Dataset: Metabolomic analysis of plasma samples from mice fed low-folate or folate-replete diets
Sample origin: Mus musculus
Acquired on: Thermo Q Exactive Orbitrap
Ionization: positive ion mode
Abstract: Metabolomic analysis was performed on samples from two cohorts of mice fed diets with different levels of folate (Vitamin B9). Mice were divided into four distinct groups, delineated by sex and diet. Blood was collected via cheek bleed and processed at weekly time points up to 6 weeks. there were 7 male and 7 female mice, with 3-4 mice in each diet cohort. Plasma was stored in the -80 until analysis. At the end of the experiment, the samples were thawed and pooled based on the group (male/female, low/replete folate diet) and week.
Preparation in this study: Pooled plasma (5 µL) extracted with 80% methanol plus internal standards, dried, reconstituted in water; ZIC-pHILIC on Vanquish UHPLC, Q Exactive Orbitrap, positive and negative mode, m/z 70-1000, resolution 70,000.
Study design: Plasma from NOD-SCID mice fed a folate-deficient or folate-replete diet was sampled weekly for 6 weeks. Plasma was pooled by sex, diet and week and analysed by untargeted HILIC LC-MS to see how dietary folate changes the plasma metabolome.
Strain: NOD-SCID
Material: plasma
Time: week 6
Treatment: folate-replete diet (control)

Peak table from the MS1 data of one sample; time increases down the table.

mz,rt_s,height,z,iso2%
267.957,351,1.2e5,-,-
227.103,351,1.1e5,-,-
394.189,351,9.0e4,-,-
146.081,351,8.5e4,-,-
194.886,352,8.3e4,-,-
155.082,352,8.1e4,-,-
173.137,353,9.6e4,-,-
396.916,353,9.0e4,-,-
156.102,353,8.6e4,-,-
91.971,353,7.9e4,-,-
185.092,353,7.8e4,-,-
85.028,354,6.4e5,-,-
270.145,354,2.1e5,-,-
128.954,354,1.2e5,-,-
353.207,354,1.1e5,-,-
127.050,354,1.1e5,-,-
835.076,355,4.3e5,-,-
204.131,355,3.6e5,-,-
676.207,355,2.1e5,-,-
250.074,355,1.7e5,-,-
446.121,355,1.5e5,-,-
102.091,355,1.4e5,-,-
160.097,355,1.2e5,-,-
169.097,355,1.1e5,-,-
101.071,355,8.4e4,-,-
189.087,355,7.2e4,-,-
212.077,355,7.0e4,-,-
150.121,355,6.8e4,-,-
205.121,357,3.7e5,-,-
142.086,357,2.2e5,-,-
109.101,357,2.0e5,-,-
115.087,357,1.6e5,-,-
179.024,357,1.4e5,-,-
76.079,357,1.3e5,-,-
173.173,357,1.2e5,-,-
168.113,357,9.1e4,-,-
107.070,357,7.9e4,-,-
85.028,358,8.1e5,-,-
167.082,358,3.2e5,-,-
228.098,358,2.2e5,-,-
186.113,358,2.0e5,-,-
125.000,358,1.5e5,-,-
190.108,358,1.5e5,-,-
100.112,358,1.4e5,-,-
164.092,358,1.0e5,-,-
174.113,358,8.1e4,-,-
196.061,359,3.9e5,-,-
129.105,359,3.3e5,-,-
218.042,359,1.4e5,-,-
215.139,359,9.8e4,-,-
336.193,359,9.1e4,-,-
152.071,359,7.6e4,-,-
248.164,359,7.4e4,-,-
112.051,360,9.9e5,-,-
84.044,360,8.0e5,-,-
160.133,360,4.4e5,-,-
842.735,360,1.9e5,-,-
192.888,360,1.3e5,-,-
165.102,360,8.6e4,-,-
74.068,360,7.0e4,-,-
172.170,361,9.1e5,-,-
835.744,361,4.2e5,3,-
204.202,361,2.6e5,-,-
204.049,361,2.4e5,-,-
271.140,361,1.7e5,-,-
380.174,361,1.3e5,-,-
206.040,361,1.1e5,-,-
144.066,363,2.3e5,-,-
132.063,363,1.0e5,-,-
168.090,364,1.0e6,-,-
202.180,364,8.2e5,1,-
168.077,364,6.3e5,-,-
212.104,364,4.9e5,-,-
834.426,364,4.6e5,-,-
177.088,364,3.0e5,-,-
204.111,364,2.9e5,-,-
834.761,364,2.4e5,-,-
106.086,364,2.2e5,-,-
284.124,364,1.6e5,-,-
137.027,364,1.2e5,-,-
420.332,364,1.2e5,-,-
86.951,364,1.1e5,-,-
336.180,364,1.0e5,-,-
203.082,364,9.6e4,-,-
125.073,364,9.3e4,-,-
92.045,364,8.5e4,-,-
249.185,364,8.0e4,-,-
132.096,365,6.0e5,-,-
132.107,365,3.6e5,-,-
136.064,365,2.6e5,-,-
171.076,365,2.0e5,-,-
127.073,365,1.9e5,-,-
184.108,365,1.8e5,-,-
91.971,365,9.7e4,-,-
763.594,365,8.9e4,-,-
236.916,365,8.4e4,-,-
138.116,366,7.1e5,-,-
833.424,366,6.9e5,3,-
84.285,366,4.8e5,-,-
155.107,366,4.2e5,-,-
137.040,366,3.7e5,-,-
420.319,366,3.7e5,-,-
369.351,366,3.5e5,-,-
430.156,366,3.1e5,-,-
87.399,366,2.9e5,-,-
118.099,366,2.5e5,-,-
184.058,366,1.8e5,-,-
74.087,366,1.8e5,-,-
384.221,366,1.8e5,-,-
90.066,366,1.6e5,-,-
86.951,366,1.5e5,-,-
221.092,366,1.5e5,-,-
757.555,366,1.4e5,-,-
773.586,366,1.4e5,-,-
497.344,366,1.0e5,-,-
137.096,366,9.9e4,-,-
208.108,366,9.1e4,-,-
167.034,366,8.2e4,-,-
132.095,367,7.2e5,-,-
829.085,367,5.4e5,3,-
836.608,367,4.0e5,-,-
873.785,367,2.9e5,-,-
80.049,367,2.5e5,-,-
814.625,367,2.4e5,-,-
781.554,367,2.2e5,-,-
872.781,367,2.1e5,-,-
212.012,367,2.0e5,-,-
400.182,367,2.0e5,-,-
137.003,367,1.9e5,-,-
416.028,367,1.0e5,-,-
87.175,367,9.2e4,-,-
705.582,367,8.8e4,-,-
118.080,368,6.5e5,-,-
871.446,368,5.8e5,1,-
747.271,368,4.2e5,-,-
91.107,368,3.5e5,-,-
132.142,368,2.6e5,-,-
84.081,368,2.1e5,-,-
235.050,368,2.0e5,-,-
147.984,368,1.8e5,-,-
87.093,368,1.6e5,-,-
383.217,370,6.1e5,-,-
137.040,370,6.0e5,-,-
118.095,370,4.5e5,-,-
118.079,370,4.0e5,-,-
734.568,370,3.5e5,-,-
110.071,370,2.3e5,-,-
137.088,370,2.3e5,-,-
212.176,370,2.2e5,-,-
86.117,370,2.2e5,-,-
245.186,370,1.5e5,-,-
223.033,370,1.4e5,-,-
434.334,370,1.4e5,-,-
210.113,370,1.1e5,-,-
138.043,371,9.3e5,-,-
212.085,371,6.7e5,-,-
874.119,371,2.2e5,-,-
138.122,371,1.8e5,-,-
86.076,371,1.6e5,-,-
141.123,371,1.5e5,-,-
84.508,371,1.5e5,-,-
754.285,371,1.4e5,-,-
313.052,371,1.3e5,-,-
373.061,371,1.1e5,-,-
101.060,372,1.0e6,-,-
199.181,372,4.9e5,-,-
156.077,372,4.0e5,-,-
537.169,372,3.5e5,-,-
575.124,372,2.4e5,-,-
132.062,372,2.2e5,-,-
217.107,372,1.7e5,-,-
332.096,373,5.8e5,-,-
308.047,373,4.9e5,-,-
780.550,373,4.5e5,-,-
199.091,373,4.3e5,-,-
158.118,373,2.8e5,-,-
272.150,373,2.2e5,-,-
215.103,373,2.2e5,-,-
84.283,373,1.8e5,-,-
270.085,373,1.7e5,-,-
135.104,373,1.6e5,-,-
110.035,373,1.3e5,-,-
180.077,373,9.9e4,-,-
137.041,374,5.9e5,-,-
159.028,374,4.8e5,-,-
748.272,374,2.9e5,-,-
232.129,374,1.8e5,-,-
193.159,374,1.3e5,-,-
88.039,374,1.1e5,-,-
136.097,374,1.0e5,-,-
115.075,374,1.0e5,-,-
118.092,375,8.8e5,-,-
136.105,375,6.0e5,-,-
134.081,375,5.0e5,-,-
502.158,375,4.2e5,-,-
185.165,375,3.5e5,-,-
118.101,375,3.3e5,-,-
148.060,375,3.3e5,-,-
309.042,375,3.2e5,-,-
119.035,375,2.0e5,-,-
221.035,375,1.8e5,-,-
735.572,375,1.4e5,-,-
89.618,375,1.3e5,-,-
186.076,375,1.2e5,-,-
627.533,375,1.0e5,-,-
219.098,377,2.0e5,-,-
165.088,377,1.5e5,-,-
115.054,378,2.4e5,-,-
814.686,378,1.7e5,-,-
219.174,378,1.0e5,-,-
248.149,379,1.0e6,-,-
207.103,379,2.8e5,-,-
136.022,379,2.7e5,-,-
212.109,379,2.6e5,-,-
896.111,379,2.4e5,-,-
495.160,379,2.2e5,-,-
416.028,379,1.9e5,-,-
212.085,380,7.4e5,-,-
765.226,380,4.0e5,-,-
291.155,380,3.1e5,-,-
125.000,380,1.9e5,-,-
265.155,380,1.8e5,-,-
834.761,380,1.8e5,-,-
163.133,380,1.5e5,-,-
227.103,380,1.4e5,-,-
172.153,380,1.2e5,-,-
205.086,381,6.1e5,-,-
809.586,381,5.5e5,-,-
123.964,381,2.9e5,-,-
188.091,381,2.5e5,-,-
108.060,381,2.0e5,-,-
340.175,381,2.0e5,-,-
87.511,381,1.7e5,-,-
194.022,381,1.3e5,-,-
149.060,381,1.2e5,-,-
147.063,382,9.5e5,-,-
89.060,382,9.1e5,-,-
117.057,382,5.9e5,-,-
160.076,382,5.8e5,-,-
107.065,382,5.1e5,-,-
105.056,382,3.9e5,-,-
106.049,382,3.4e5,-,-
87.399,382,3.0e5,-,-
205.019,382,2.9e5,-,-
327.008,382,2.5e5,-,-
772.583,382,2.4e5,-,-
74.023,382,2.2e5,-,-
91.040,382,2.1e5,-,-
140.118,382,2.0e5,-,-
156.065,382,2.0e5,-,-
384.221,382,1.7e5,-,-
84.508,382,1.7e5,-,-
895.778,382,1.6e5,-,-
99.055,382,1.4e5,-,-
156.124,382,1.1e5,-,-
188.078,384,9.4e5,-,-
188.002,384,6.4e5,-,-
188.059,384,6.3e5,-,-
155.075,384,2.5e5,-,-
771.240,384,2.2e5,-,-
421.200,384,2.0e5,-,-
913.138,384,2.0e5,-,-
166.053,384,1.7e5,-,-
77.038,384,1.4e5,-,-
184.073,385,7.2e5,-,-
206.095,385,6.5e5,-,-
134.031,385,2.5e5,-,-
766.229,385,2.2e5,-,-
250.064,385,1.8e5,-,-
117.070,385,1.4e5,-,-
249.153,385,1.3e5,-,-
89.038,385,1.3e5,-,-
140.044,386,8.3e5,-,-
189.068,386,6.3e5,-,-
416.185,386,6.0e5,-,-
115.054,386,6.0e5,-,-
87.026,386,4.3e5,-,-
211.980,386,3.7e5,-,-
496.340,386,2.8e5,-,-
267.134,386,2.7e5,-,-
157.072,386,2.6e5,-,-
151.056,386,2.5e5,-,-
475.133,386,2.1e5,-,-
150.106,386,2.0e5,-,-
91.054,386,2.0e5,-,-
111.059,386,2.0e5,-,-
255.005,386,1.8e5,-,-
283.140,386,1.7e5,-,-
133.072,386,1.6e5,-,-
158.076,386,1.6e5,-,-
259.020,386,1.4e5,-,-
811.666,386,1.2e5,-,-
434.038,386,1.1e5,-,-
175.090,386,1.0e5,-,-
812.612,387,8.9e5,-,-
117.057,387,7.4e5,-,-
151.058,387,4.7e5,-,-
253.007,387,3.0e5,-,-
153.058,387,2.2e5,-,-
84.396,387,2.1e5,-,-
756.551,387,2.1e5,-,-
773.586,387,2.1e5,1,-
81.045,387,2.1e5,-,-
283.074,387,2.1e5,-,-
757.397,387,1.9e5,-,-
439.210,387,1.5e5,-,-
86.951,387,1.4e5,-,-
790.619,387,1.4e5,-,-
87.175,387,1.2e5,-,-
188.004,388,6.0e5,-,-
155.045,388,6.0e5,-,-
813.682,388,2.7e5,-,-
460.149,388,2.1e5,-,-
396.168,388,1.8e5,-,-
587.307,388,1.6e5,-,-
272.150,388,1.3e5,-,-
156.020,388,1.2e5,-,-
820.265,390,9.0e5,-,-
142.065,390,6.8e5,-,-
188.082,390,6.0e5,-,-
115.054,390,5.2e5,-,-
212.109,390,3.4e5,-,-
431.169,390,2.7e5,-,-
422.184,390,1.8e5,-,-
379.203,390,1.5e5,-,-
245.150,390,1.1e5,-,-
208.191,390,8.8e4,-,-
189.064,390,7.9e4,-,-
189.068,391,5.1e5,-,-
334.093,391,1.4e5,-,-
89.618,391,1.2e5,-,-
195.088,391,1.1e5,-,-
114.066,391,1.1e5,-,-
808.581,392,1.1e6,-,-
878.104,392,7.5e5,-,-
731.605,392,1.1e5,-,-
380.174,392,9.9e4,-,-
212.106,393,7.0e5,-,-
186.124,393,3.4e5,-,-
262.128,393,2.7e5,-,-
447.347,393,1.4e5,-,-
498.137,393,1.3e5,-,-
128.082,393,9.7e4,-,-
312.111,394,5.1e5,-,-
212.176,394,3.4e5,-,-
187.108,394,2.5e5,-,-
150.077,394,2.0e5,-,-
318.125,394,2.0e5,-,-
265.035,394,1.9e5,-,-
231.143,394,1.9e5,-,-
128.071,394,1.8e5,-,-
154.086,394,9.6e4,-,-
821.269,395,4.7e5,1,-
365.207,395,3.5e5,-,-
218.175,395,2.1e5,-,-
878.772,395,2.1e5,-,-
172.097,395,1.2e5,-,-
87.511,395,1.1e5,-,-
732.552,395,9.6e4,-,-
222.113,395,8.3e4,-,-
878.605,397,3.4e5,-,-
139.050,397,2.0e5,-,-
237.196,397,1.3e5,-,-
185.092,397,1.1e5,-,-
420.332,397,8.6e4,-,-
96.064,397,8.1e4,-,-
173.117,397,8.0e4,-,-
497.134,398,4.4e5,-,-
189.068,398,2.1e5,-,-
214.144,398,1.6e5,-,-
203.139,398,1.4e5,-,-
747.271,398,1.3e5,-,-
224.084,398,9.4e4,-,-
119.084,398,8.0e4,-,-
752.660,399,3.4e5,-,-
519.116,399,2.9e5,-,-
257.149,399,2.8e5,-,-
210.899,399,1.4e5,-,-
207.104,399,1.3e5,-,-
312.120,399,1.2e5,-,-
151.097,399,1.0e5,-,-
190.098,399,9.3e4,-,-
131.962,399,6.9e4,-,-
130.061,400,4.1e5,-,-
199.064,400,3.3e5,-,-
171.077,400,2.0e5,-,-
190.108,400,1.7e5,-,-
147.077,400,1.4e5,-,-
190.090,400,1.3e5,-,-
171.138,400,1.2e5,-,-
149.060,400,1.1e5,-,-
123.092,400,1.0e5,-,-
206.140,400,9.0e4,-,-
86.951,400,8.9e4,-,-
423.183,401,2.8e5,-,-
126.055,401,2.6e5,-,-
752.946,401,1.5e5,-,-
154.044,401,1.3e5,-,-
170.118,401,1.2e5,-,-
370.355,401,1.2e5,-,-
